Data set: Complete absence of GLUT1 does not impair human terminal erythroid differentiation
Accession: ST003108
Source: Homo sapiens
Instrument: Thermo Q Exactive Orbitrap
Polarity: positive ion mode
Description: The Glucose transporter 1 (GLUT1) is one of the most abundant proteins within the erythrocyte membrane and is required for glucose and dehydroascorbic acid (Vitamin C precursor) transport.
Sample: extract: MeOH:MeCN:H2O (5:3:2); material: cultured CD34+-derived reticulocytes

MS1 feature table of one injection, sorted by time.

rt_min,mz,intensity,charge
4.06,102.9548,3.7e4,-
4.07,147.9704,2.2e5,-
4.07,88.0049,2.1e5,-
4.07,404.8158,4.5e4,-
4.07,152.9773,3.8e4,-
4.07,94.9662,3.8e4,-
4.07,102.5360,3.4e4,-
4.07,197.9923,3.1e4,-
4.07,161.0027,3.0e4,-
4.07,481.7246,3.2e4,-
4.08,113.9408,1.2e5,-
4.08,142.9665,9.3e4,-
4.08,303.8834,4.7e4,-
4.08,117.9669,4.3e4,-
4.08,129.1387,3.6e4,-
4.08,164.9945,3.0e4,-
4.08,133.9747,1.2e5,-
4.08,311.4529,6.6e4,-
4.08,310.8546,3.1e4,-
4.08,156.9755,2.7e4,-
4.09,276.8964,1.9e5,-
4.09,90.9483,8.1e4,-
4.09,126.9644,6.5e4,-
4.09,263.8648,6.1e4,-
4.09,356.7668,3.1e4,-
4.09,256.8905,3.0e4,-
4.09,258.8860,2.2e5,-
4.09,138.4799,1.6e5,-
4.09,363.7893,1.0e5,-
4.09,136.4626,9.5e4,-
4.09,322.0766,5.2e4,-
4.09,217.9492,3.9e4,-
4.09,295.8964,3.3e4,-
4.09,84.9383,3.3e4,-
4.09,313.9050,3.1e4,-
4.09,206.9382,2.6e4,-
4.09,156.9824,2.4e4,-
4.10,140.0818,1.5e5,-
4.10,86.0070,1.3e5,-
4.10,149.9665,6.0e4,-
4.10,129.9541,3.5e4,-
4.10,217.8598,2.9e4,-
4.11,86.5063,6.4e4,-
4.11,119.5145,2.6e4,-
4.11,190.9929,8.4e4,-
4.11,227.9825,6.6e4,-
4.11,628.1932,4.0e4,-
4.11,169.9973,3.4e4,-
4.11,225.0602,2.4e4,-
4.12,92.0069,9.8e4,-
4.12,201.0081,3.7e4,-
4.12,162.0019,3.1e4,-
4.12,97.0156,2.4e4,-
4.13,135.9256,2.7e4,-
4.13,304.8912,1.5e5,-
4.13,121.9718,1.0e5,-
4.13,184.9608,5.6e4,-
4.13,296.8594,3.3e4,-
4.13,275.8886,3.3e4,-
4.14,136.0618,1.2e5,-
4.14,294.8625,9.0e4,-
4.14,261.4907,3.7e4,-
4.14,211.9404,3.3e4,-
4.14,255.9386,2.6e4,-
4.14,254.0835,2.5e4,-
4.15,172.9770,2.8e5,-
4.15,128.9710,8.4e4,-
4.15,159.9618,8.1e4,-
4.15,208.9436,6.8e4,-
4.15,662.0068,3.3e4,-
4.15,226.0523,2.9e4,-
4.15,168.9193,2.6e4,-
4.15,156.9660,2.1e5,-
4.15,117.9351,1.7e5,-
4.15,145.9296,1.2e5,-
4.15,236.9384,1.1e5,-
4.15,87.5062,9.6e4,-
4.15,345.8933,5.4e4,-
4.15,204.0866,4.4e4,-
4.15,66.4917,3.9e4,-
4.15,116.9765,3.2e4,-
4.15,232.9799,2.6e4,-
4.15,301.1407,2.5e4,-
4.16,70.9587,4.5e4,-
4.16,108.5179,3.3e4,-
4.16,408.7868,1.9e4,-
4.16,161.0028,3.2e4,-
4.16,610.1829,2.5e4,-
4.16,195.9120,2.5e4,-
4.18,204.9667,2.3e4,-
4.18,151.9407,2.2e4,-
4.19,159.9454,4.7e4,-
4.19,281.8754,2.8e4,-
4.19,164.9948,2.2e4,-
4.19,238.9274,2.0e4,-
4.19,205.0858,2.0e4,-
4.19,83.0382,2.0e4,-
4.19,436.3416,1.6e4,-
4.19,202.1800,1.5e4,-
4.19,92.0069,5.3e4,-
4.19,177.0644,2.9e4,-
4.19,210.9326,2.6e4,-
4.19,116.9765,2.0e4,-
4.19,218.8673,1.9e4,-
4.21,111.0237,2.7e4,-
4.21,162.0020,2.3e4,-
4.21,141.9354,1.9e4,-
4.21,112.5199,2.8e4,-
4.21,526.9530,2.5e4,-
4.22,138.9721,2.0e4,-
4.22,254.0835,1.9e4,-
4.22,180.9673,1.7e4,-
4.23,114.0552,2.1e4,-
4.24,69.4960,3.6e4,-
4.24,170.9731,1.8e4,-
4.24,234.9331,1.7e4,-
4.24,137.0960,1.5e4,-
4.25,87.5063,8.4e4,-
4.25,156.9777,1.8e4,-
4.26,78.5012,8.9e4,-
4.26,380.2557,1.8e4,-
4.26,121.9569,1.6e4,-
4.27,88.5039,2.5e4,-
4.28,131.9699,2.2e4,-
4.28,74.5314,2.0e4,-
4.28,132.9584,2.0e4,-
4.28,313.9051,1.4e4,-
4.29,188.9784,1.7e4,-
4.29,408.7870,1.4e4,-
4.30,131.9507,4.3e4,-
4.30,667.1753,1.6e4,-
4.30,758.2203,1.6e4,-
4.30,290.8882,1.3e4,-
4.30,69.4960,2.2e4,-
4.32,129.9585,2.2e4,-
4.32,194.1175,2.1e4,-
4.32,139.0753,1.5e4,-
4.32,127.9671,1.4e4,-
4.32,177.0644,1.3e4,-
4.32,152.9725,1.6e4,-
4.34,122.0715,4.5e4,-
4.34,141.0851,2.7e4,-
4.35,87.5063,6.0e4,-
4.35,126.1028,3.1e4,-
4.35,111.0920,2.8e4,-
4.35,87.0560,2.0e4,-
4.35,110.0716,1.7e4,-
4.35,71.0864,1.2e4,-
4.35,115.0506,1.2e4,-
4.36,78.5012,5.1e4,-
4.36,87.0924,4.5e4,-
4.36,118.0501,2.5e4,-
4.36,137.0821,1.4e4,-
4.36,97.0766,1.2e4,-
4.36,100.0398,1.3e5,-
4.36,101.0715,6.1e4,-
4.36,179.0926,5.5e4,-
4.36,71.0612,5.1e4,-
4.36,100.0636,4.5e4,-
4.36,85.0403,3.3e4,-
4.36,117.0661,3.3e4,-
4.36,72.0690,2.6e4,-
4.36,149.9528,2.0e4,-
4.36,192.9794,1.8e4,-
4.36,197.1032,1.7e4,-
4.36,163.9980,1.5e4,-
4.36,170.9815,1.5e4,-
4.36,150.0445,1.4e4,-
4.39,114.0666,1.8e4,-
4.39,115.9680,1.5e4,-
4.39,184.1445,1.3e4,-
4.39,151.0755,1.2e4,-
4.39,78.9997,7.4e4,-
4.39,100.9565,1.7e4,-
4.41,129.0660,1.5e4,-
4.41,202.1800,1.4e4,-
4.42,241.2159,1.4e4,-
4.42,156.9776,1.3e4,-
4.42,629.1938,1.3e4,-
4.44,138.9721,1.4e4,-
4.44,144.1381,1.3e4,-
4.44,201.0081,1.3e4,-
4.44,127.9795,1.3e4,-
4.44,193.9890,1.2e4,-
4.45,111.5222,1.3e4,-
4.46,132.1020,1.1e4,-
4.47,97.0100,1.9e4,-
4.47,136.0755,1.3e4,-
4.47,248.9004,1.1e4,-
4.47,116.9519,1.1e4,-
4.48,135.9254,1.4e4,-
4.48,151.9407,1.3e4,-
4.48,152.9725,1.1e4,-
4.49,117.9700,1.2e4,-
4.50,127.0867,1.0e4,-
4.51,166.9430,1.2e4,-
4.51,285.9169,1.2e4,-
4.51,144.0234,9.1e3,-
4.52,215.9116,1.4e4,-
4.52,295.8705,9.4e3,-
4.53,204.9667,1.4e4,-
4.54,116.9520,1.1e4,-
4.55,293.1744,1.3e4,-
4.55,759.2214,1.2e4,-
4.55,538.1624,1.1e4,-
4.55,71.9301,9.2e3,-
4.56,119.9753,1.4e4,-
4.56,101.0119,1.3e4,-
4.56,194.9404,1.2e4,-
4.56,129.9585,1.2e4,-
4.56,135.9254,1.1e4,-
4.56,289.2011,1.2e4,-
4.56,122.0715,9.6e3,-
4.58,170.9815,1.1e4,-
4.59,200.0786,1.3e4,-
4.59,172.1695,8.6e3,-
4.61,134.9614,1.3e4,-
4.61,101.0121,1.2e4,-
4.61,72.0287,1.1e4,-
4.61,269.2109,9.3e3,-
4.63,526.9536,1.2e4,-
4.63,74.0690,1.1e4,-
4.63,115.0393,1.1e4,-
4.63,295.8706,9.9e3,-
4.63,464.1302,9.4e3,-
4.63,151.0419,9.0e3,-
4.63,521.1357,8.7e3,-
4.64,153.9591,1.3e4,-
4.64,112.0066,1.2e4,-
4.64,117.0549,9.8e3,-
4.64,307.2118,8.8e3,-
4.64,195.1379,1.1e4,-
4.64,108.9618,9.5e3,-
4.65,97.0100,1.4e4,-
4.65,132.9316,9.4e3,-
4.66,183.1379,9.9e3,-
4.66,83.9305,9.7e3,-
4.67,103.0507,1.0e4,-
4.67,137.0596,8.9e3,-
4.68,115.9644,1.5e5,-
4.68,79.0550,1.2e4,-
4.68,97.0290,9.2e3,-
4.68,130.0170,9.0e3,-
4.69,90.0091,3.1e4,-
4.69,90.9773,1.1e4,-
4.69,526.9534,1.2e4,-
4.69,168.9194,9.0e3,-
4.69,70.0741,8.5e3,-
4.70,116.9765,1.0e4,-
4.70,111.0099,1.0e4,-
4.71,88.1128,1.3e4,-
4.71,146.0811,8.7e3,-
4.72,684.2022,1.1e4,-
4.72,135.0807,1.1e4,-
4.72,152.0473,1.0e4,-
4.73,212.0430,1.2e4,-
4.73,211.1328,1.0e4,-
4.73,704.2110,9.9e3,-
4.73,128.1071,9.2e3,-
4.73,101.0238,8.3e3,-
4.73,152.0706,1.0e4,-
4.74,193.9890,9.3e3,-
4.74,295.8966,9.0e3,-
4.75,538.1633,9.7e3,-
4.75,117.9700,9.5e3,-
4.76,103.0395,1.0e4,-
4.76,74.0690,9.6e3,-
4.76,108.9142,7.7e3,-
4.77,114.9613,8.7e3,-
4.78,119.0858,9.0e3,-
4.79,324.2167,1.1e4,-
4.79,83.0499,1.0e4,-
4.79,182.1176,1.0e4,-
4.79,115.0506,8.8e3,-
4.79,140.9855,9.4e3,-
4.80,289.2010,1.1e4,-
4.80,168.9194,9.5e3,-
4.80,313.2733,9.4e3,-
4.80,173.0780,8.3e3,-
4.81,115.9644,1.5e5,-
4.81,213.1484,8.5e3,-
4.82,141.9354,1.1e4,-
4.82,269.2108,9.2e3,-
4.82,152.0473,8.7e3,-
4.82,186.1852,7.7e3,-
4.83,155.0703,9.6e3,-
4.84,96.0562,1.1e4,-
4.84,66.4917,1.0e4,-
4.85,97.0099,1.3e4,-
4.85,684.2023,9.5e3,-
4.85,117.9700,8.7e3,-
4.87,759.2212,1.0e4,-
4.88,101.0118,1.2e4,-
4.88,71.5303,8.6e3,-
4.88,83.0395,7.9e3,-
4.89,307.2115,9.1e3,-
4.89,113.0907,9.0e3,-
4.89,166.9429,8.1e3,-
4.90,165.0911,7.7e3,-
4.92,238.1295,1.1e4,-
4.92,89.0716,9.5e3,-
4.92,135.0806,9.2e3,-
4.92,103.0507,8.9e3,-
4.92,137.0822,8.8e3,-
4.96,115.9644,1.4e5,-
